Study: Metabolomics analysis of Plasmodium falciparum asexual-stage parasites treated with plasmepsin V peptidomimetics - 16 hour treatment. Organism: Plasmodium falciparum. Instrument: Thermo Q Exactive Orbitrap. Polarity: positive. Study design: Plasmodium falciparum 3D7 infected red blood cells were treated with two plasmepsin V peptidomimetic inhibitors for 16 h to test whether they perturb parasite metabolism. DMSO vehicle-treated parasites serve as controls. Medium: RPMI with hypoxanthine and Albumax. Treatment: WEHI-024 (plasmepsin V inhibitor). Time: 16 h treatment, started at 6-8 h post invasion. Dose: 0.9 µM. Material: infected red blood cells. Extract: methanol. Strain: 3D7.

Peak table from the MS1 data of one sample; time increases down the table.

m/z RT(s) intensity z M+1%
342.264 595 3.1e4 - -
175.001 596 1.1e5 - -
114.091 596 8.4e4 - -
200.054 596 3.8e4 - -
177.091 597 3.8e4 - -
375.144 598 1.4e5 - -
195.122 598 1.2e5 - -
752.212 598 1.1e5 - -
239.205 598 9.5e4 - -
383.217 598 9.3e4 - -
106.971 598 3.0e4 - -
397.126 599 2.9e5 - -
239.072 599 1.9e5 - -
383.137 599 1.3e5 - -
268.140 599 8.9e4 - -
846.867 599 7.7e4 - -
284.221 599 7.1e4 - -
762.884 599 7.0e4 - -
636.913 599 6.7e4 - -
137.022 599 5.3e4 - -
163.075 599 3.4e4 - -
239.153 600 1.7e5 - -
88.075 600 8.8e4 - -
239.011 600 8.3e4 - -
678.904 600 7.8e4 - -
340.314 600 3.6e4 - -
811.798 601 8.1e4 - -
508.846 601 7.0e4 - -
678.211 601 3.2e4 - -
892.924 601 3.5e4 - -
751.893 602 1.2e5 - -
229.181 602 8.8e4 - -
199.217 602 7.0e4 - -
656.168 603 1.2e5 - -
462.849 603 6.7e4 - -
343.306 604 1.3e5 - -
329.005 604 6.2e4 - -
679.570 604 4.4e4 - -
226.180 604 4.0e4 - -
161.096 605 1.3e5 - -
